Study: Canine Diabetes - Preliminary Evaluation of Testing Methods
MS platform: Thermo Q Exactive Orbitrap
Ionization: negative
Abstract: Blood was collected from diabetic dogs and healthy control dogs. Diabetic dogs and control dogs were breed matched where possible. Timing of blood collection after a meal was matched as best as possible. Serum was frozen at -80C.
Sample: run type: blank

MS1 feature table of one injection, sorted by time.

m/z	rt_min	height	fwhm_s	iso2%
95.0248	10.26	7.5e4	8	-
137.0357	10.26	5.9e4	70	-
84.0086	10.26	5.7e4	27	-
82.0294	10.26	5.0e4	85	-
156.9754	10.26	3.8e4	44	-
138.0308	10.26	3.7e4	29	-
155.0461	10.26	3.4e4	62	-
160.0517	10.26	2.8e4	4	-
173.0469	10.26	2.8e4	11	-
213.1132	10.27	7.0e4	2	-
155.0714	10.27	5.4e4	5	-
123.0202	10.27	5.4e4	62	-
139.0513	10.27	2.6e4	46	-
92.9745	10.28	3.6e4	123	-
180.0301	10.28	3.9e4	8	-
264.0124	10.30	6.4e4	9	-
281.0026	10.30	4.1e4	9	-
181.0007	10.30	2.9e4	8	-
331.9998	10.31	3.1e4	8	-
121.0408	10.32	5.7e4	73	-
190.9912	10.32	2.7e4	108	-
225.1131	10.34	5.4e4	3	-
144.0568	10.36	2.7e4	11	-
449.2757	10.39	1.4e5	2	-
439.2468	10.39	6.5e4	2	29
201.1133	10.40	3.1e4	6	-
211.0975	10.41	7.6e4	3	-
213.1132	10.42	2.9e4	2	-
237.1106	10.44	5.3e4	2	-
285.1343	10.44	3.1e4	3	-
517.2628	10.47	3.4e4	2	-
287.1500	10.47	3.7e4	2	-
466.2654	10.47	3.3e4	2	-
171.1027	10.50	3.0e4	3	-
301.0720	10.51	8.1e4	3	-
151.0625	10.51	2.6e4	62	-
133.0520	10.53	7.3e4	101	-
329.2332	10.53	6.7e4	3	-
165.0781	10.53	2.5e4	14	-
127.0513	10.54	7.0e4	70	-
158.0471	10.54	2.6e4	29	-
217.0635	10.54	5.1e4	3	31
180.0788	10.54	4.3e4	4	-
98.0245	10.54	1.1e5	12	-
95.0248	10.54	9.0e4	12	-
310.1636	10.54	6.3e4	2	-
104.0252	10.54	4.9e4	74	-
90.0095	10.54	4.5e4	9	-
173.1182	10.55	1.1e5	2	-
99.0197	10.58	4.5e4	46	-
134.0361	10.58	1.5e5	77	-
140.0466	10.58	1.1e5	57	-
111.0200	10.58	1.0e5	71	-
118.0410	10.58	8.3e4	92	-
175.0623	10.58	8.0e4	67	-
161.0464	10.58	6.6e4	71	-
120.0204	10.58	4.4e4	100	-
162.0672	10.58	4.1e4	28	-
154.0621	10.58	4.0e4	67	-
172.0630	10.58	3.9e4	13	-
98.0357	10.58	3.8e4	13	-
202.0734	10.58	3.8e4	16	-
133.0410	10.58	3.4e4	71	-
84.0198	10.58	2.5e4	1	-
517.2626	10.59	4.0e4	2	-
466.2654	10.59	2.7e4	2	-
210.0408	10.60	6.6e4	4	-
98.0245	10.62	8.5e4	4	-
119.0251	10.62	5.8e4	111	-
159.0674	10.62	5.3e4	77	-
177.0780	10.62	4.4e4	25	-
191.0574	10.62	4.2e4	20	-
186.0785	10.62	3.9e4	35	-
129.0305	10.62	3.8e4	34	-
193.0730	10.62	3.6e4	13	-
178.0620	10.62	2.7e4	13	-
168.0779	10.62	2.6e4	38	-
120.0567	10.62	1.6e5	100	-
124.0516	10.62	1.5e5	96	-
148.0516	10.62	1.3e5	71	-
125.0356	10.62	1.1e5	67	-
152.0465	10.62	1.1e5	46	-
113.0355	10.62	1.0e5	67	-
121.0520	10.62	9.8e4	70	-
149.0468	10.62	7.8e4	71	-
150.0672	10.62	6.8e4	70	-
123.0565	10.62	6.6e4	102	-
164.0466	10.62	5.7e4	65	-
126.0309	10.62	5.5e4	46	-
116.0352	10.62	5.2e4	67	-
166.0622	10.62	5.1e4	14	-
138.0673	10.62	4.7e4	85	-
147.0677	10.62	4.2e4	29	-
179.0571	10.62	4.0e4	46	-
187.0624	10.62	3.8e4	28	-
150.0309	10.62	3.7e4	35	-
189.0780	10.62	3.7e4	67	-
135.0313	10.62	3.4e4	25	-
137.0469	10.62	2.8e4	8	-
124.0278	10.62	2.7e4	67	-
190.0733	10.62	2.5e4	29	-
143.0458	10.62	2.4e4	55	-
169.0870	10.64	1.1e5	3	-
267.0871	10.65	4.9e4	3	-
157.0118	10.65	2.5e4	262	-
98.0245	10.66	9.4e4	10	-
173.0825	10.66	3.2e4	70	-
113.0172	10.66	2.6e4	15	-
92.9278	10.69	7.3e4	217	-
141.0922	10.69	4.6e4	3	-
329.2333	10.70	4.5e4	2	-
90.9810	10.72	3.6e4	3	-
112.9549	10.72	2.5e4	3	-
227.1288	10.74	6.1e4	2	-
225.1495	10.75	1.1e5	3	-
95.0248	10.76	8.0e4	9	-
84.0086	10.76	5.1e4	46	-
97.0404	10.76	4.7e4	96	-
169.0871	10.84	8.2e4	3	-
146.0360	10.84	3.0e4	70	-
164.0840	10.85	3.9e4	5	-
431.2284	10.89	3.7e4	2	-
110.0439	10.89	2.6e4	72	-
489.1038	10.89	4.4e4	2	-
128.9597	10.89	3.6e4	362	-
187.1339	10.91	1.4e5	3	-
309.1708	10.93	8.8e4	2	-
98.0245	10.95	8.1e4	5	-
95.0247	10.95	7.6e4	15	-
459.1913	10.95	7.5e4	2	-
387.1920	10.95	6.7e4	2	38
465.2079	10.95	6.2e4	2	-
84.0280	10.95	3.9e4	80	-
429.1582	10.95	2.7e4	2	-
113.0164	10.96	2.5e4	5	-
203.1288	10.97	4.3e4	2	-
301.1656	10.97	2.6e4	2	-
112.9534	10.98	2.7e4	19	-
251.1263	10.99	3.2e4	2	-
207.1025	10.99	2.4e4	3	-
431.2286	11.03	2.9e4	2	-
91.0296	11.05	7.3e4	81	-
450.2790	11.06	1.0e5	4	-
157.0518	11.06	7.6e4	96	-
466.2655	11.06	2.7e4	4	-
517.2632	11.06	2.7e4	3	-
130.0411	11.07	1.6e5	108	-
465.2079	11.07	6.3e4	2	-
441.2437	11.07	5.4e4	3	-
440.2503	11.07	4.2e4	3	-
160.0626	11.07	2.5e4	38	-
171.0672	11.07	4.9e4	95	-
80.0249	11.07	3.6e4	68	-
387.1919	11.08	6.5e4	2	38
459.1914	11.08	6.4e4	2	-
142.0411	11.08	3.4e4	49	-
429.1579	11.08	2.7e4	2	-
152.0357	11.08	2.6e4	7	-
113.9890	11.09	1.7e5	621	-
439.2467	11.09	1.6e5	4	-
403.2697	11.09	7.2e4	4	-
215.1651	11.09	3.6e4	2	-
90.9801	11.10	3.8e4	24	-
173.1181	11.10	4.0e4	12	-
179.0712	11.11	1.4e5	4	-
180.0793	11.11	1.2e5	4	-
181.0876	11.11	4.4e4	4	-
247.0586	11.11	2.4e4	3	-
134.0724	11.15	3.3e4	58	-
240.0597	11.16	3.2e4	3	-
90.9803	11.19	3.6e4	4	-
112.9532	11.19	2.7e4	6	-
211.1339	11.21	5.3e4	3	-
91.0262	11.21	3.8e4	29	-
237.0743	11.22	1.2e5	3	-
125.0972	11.22	9.5e4	3	-
98.0245	11.24	8.6e4	22	-
112.0152	11.24	2.5e4	128	-
331.2493	11.26	2.5e4	3	-
399.2386	11.26	2.5e4	3	-
112.9542	11.27	2.6e4	7	-
107.0442	11.27	1.2e5	85	-
132.0568	11.27	8.9e4	99	-
90.9805	11.27	3.8e4	7	-
295.1163	11.28	2.5e4	2	-
457.2442	11.29	3.0e4	2	-
199.0975	11.29	6.9e4	4	-
95.0248	11.29	6.4e4	38	-
187.1339	11.32	8.3e4	2	-
237.1131	11.32	3.8e4	2	-
290.1972	11.32	1.4e5	14	-
272.1866	11.33	3.8e4	14	-
188.9515	11.34	7.8e4	5	66
180.8996	11.35	1.1e5	392	-
280.1683	11.35	5.0e4	13	-
229.1443	11.35	3.5e4	2	-
90.9801	11.36	3.6e4	6	-
112.9545	11.36	2.5e4	4	-
188.9331	11.37	4.9e4	369	-
152.0354	11.38	4.6e4	6	-
